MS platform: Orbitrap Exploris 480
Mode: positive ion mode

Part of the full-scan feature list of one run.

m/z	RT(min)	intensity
343.031	0.08	5.3e4
309.015	0.09	3.6e4
304.276	0.09	2.0e4
340.059	0.10	2.9e4
316.198	0.12	3.7e4
325.257	0.12	2.1e4
316.137	0.13	1.9e4
332.343	0.14	1.1e5
318.136	0.14	3.0e4
321.280	0.14	2.6e4
309.010	0.14	2.1e4
314.252	0.15	3.6e4
318.086	0.15	1.5e4
347.951	0.16	3.3e4
319.262	0.17	4.1e4
339.268	0.17	2.5e4
315.168	0.17	2.3e4
332.104	0.19	2.8e4
307.249	0.19	2.3e4
394.328	0.22	2.0e5
358.330	0.22	1.5e5
389.359	0.22	1.5e5
377.195	0.22	1.5e5
368.248	0.22	1.4e5
355.246	0.22	9.3e4
363.175	0.23	1.8e5
358.247	0.23	1.7e5
357.131	0.23	1.7e5
372.259	0.23	1.4e5
379.247	0.23	1.3e5
357.263	0.23	1.1e5
364.259	0.25	1.7e5
366.298	0.25	1.6e5
370.331	0.25	1.6e5
379.172	0.25	1.5e5
365.136	0.25	1.3e5
360.839	0.25	1.0e5
372.227	0.25	1.0e5
375.366	0.25	9.5e4
351.288	0.25	8.5e4
367.173	0.26	1.8e5
366.327	0.26	1.6e5
387.275	0.26	1.4e5
352.358	0.26	1.4e5
383.183	0.26	1.4e5
366.226	0.26	1.3e5
366.001	0.26	1.1e5
362.219	0.26	1.1e5
358.337	0.26	9.1e4
388.282	0.26	8.2e4
393.225	0.26	8.0e4
366.109	0.27	1.9e5
356.352	0.27	1.9e5
351.214	0.27	1.9e5
373.295	0.27	1.7e5
375.173	0.27	1.5e5
382.259	0.27	1.2e5
386.274	0.27	1.0e5
363.275	0.27	1.0e5
389.251	0.28	1.8e5
379.318	0.28	1.6e5
371.130	0.28	1.6e5
374.327	0.28	1.4e5
399.358	0.28	1.3e5
354.306	0.28	1.3e5
361.365	0.28	1.2e5
399.326	0.28	1.2e5
396.420	0.28	1.2e5
364.282	0.28	1.1e5
387.193	0.28	1.1e5
392.255	0.28	9.9e4
390.934	0.28	9.8e4
375.274	0.28	9.8e4
387.249	0.28	9.1e4
352.209	0.28	9.1e4
354.933	0.28	9.0e4
375.214	0.28	8.8e4
383.367	0.28	8.6e4
395.370	0.28	8.6e4
385.258	0.28	8.3e4
383.169	0.28	8.2e4
362.304	0.29	1.0e5
370.028	0.29	9.5e4
379.052	0.29	9.5e4
366.282	0.29	9.1e4
375.962	0.29	8.1e4
360.967	0.31	1.9e5
357.148	0.31	1.8e5
385.179	0.31	1.8e5
388.313	0.31	1.3e5
397.367	0.31	1.1e5
370.339	0.31	1.0e5
372.361	0.31	8.9e4
363.288	0.31	8.1e4
388.341	0.32	1.5e5
353.996	0.32	1.2e5
378.298	0.32	1.1e5
383.028	0.32	1.1e5
390.276	0.32	9.8e4
355.341	0.32	7.6e4
395.258	0.33	1.2e5
396.260	0.33	1.1e5
377.974	0.33	8.5e4
369.319	0.34	1.4e5
394.345	0.34	1.2e5
372.331	0.34	1.1e5
385.234	0.34	8.6e4
362.242	0.34	8.2e4
378.980	0.34	7.8e4
353.325	0.35	2.0e5
389.141	0.35	1.6e5
395.115	0.35	1.5e5
354.372	0.35	9.5e4
418.890	0.39	5.8e4
437.972	0.39	5.2e4
420.974	0.39	4.6e4
436.215	0.39	1.8e4
438.156	0.39	1.6e4
407.278	0.40	6.0e4
400.182	0.40	4.3e4
404.352	0.40	3.9e4
407.101	0.40	3.5e4
413.338	0.40	3.1e4
415.252	0.40	2.8e4
436.305	0.40	2.8e4
410.945	0.40	2.4e4
401.121	0.40	1.9e4
425.960	0.41	5.4e4
446.948	0.41	4.7e4
422.887	0.41	2.4e4
424.809	0.41	2.3e4
448.377	0.41	2.2e4
434.327	0.41	1.7e4
412.401	0.42	5.9e4
431.188	0.42	4.8e4
429.089	0.42	3.5e4
439.507	0.42	3.0e4
445.100	0.42	2.1e4
415.356	0.42	1.3e4
403.027	0.44	1.1e5
419.349	0.44	7.6e4
403.974	0.44	6.3e4
406.019	0.44	6.0e4
447.987	0.44	5.2e4
408.835	0.44	4.4e4
441.189	0.44	3.2e4
426.893	0.44	1.4e4
444.952	0.45	1.7e5
404.024	0.45	1.5e5
402.917	0.45	1.4e5
447.170	0.45	1.0e5
415.028	0.45	1.0e5
428.000	0.45	8.4e4
427.210	0.45	6.7e4
428.425	0.45	5.4e4
440.409	0.45	5.2e4
400.916	0.45	4.6e4
427.007	0.45	4.2e4
402.394	0.45	3.9e4
412.351	0.45	3.1e4
421.026	0.45	3.0e4
421.256	0.45	3.0e4
426.960	0.45	2.8e4
414.288	0.45	2.3e4
433.382	0.45	1.9e4
427.952	0.45	1.6e4
433.167	0.46	8.3e4
440.259	0.46	6.4e4
405.022	0.46	5.0e4
426.942	0.46	4.4e4
402.031	0.46	4.0e4
433.330	0.46	3.7e4
414.179	0.46	3.2e4
436.158	0.46	3.2e4
420.886	0.46	3.1e4
419.943	0.46	3.0e4
437.856	0.46	2.6e4
432.368	0.46	2.5e4
448.966	0.46	2.3e4
424.415	0.46	2.3e4
434.290	0.46	1.8e4
433.401	0.46	1.5e4
408.048	0.47	2.0e5
449.360	0.47	2.0e5
438.503	0.47	6.5e4
402.344	0.47	4.6e4
410.832	0.47	4.4e4
418.221	0.47	3.8e4
432.813	0.47	3.3e4
403.378	0.47	3.2e4
447.382	0.47	3.1e4
430.213	0.47	3.0e4
427.354	0.47	2.8e4
415.433	0.47	2.6e4
419.372	0.47	2.3e4
413.142	0.47	2.1e4
436.950	0.47	1.9e4
424.065	0.47	1.8e4
423.292	0.47	1.7e4
419.000	0.47	1.4e4
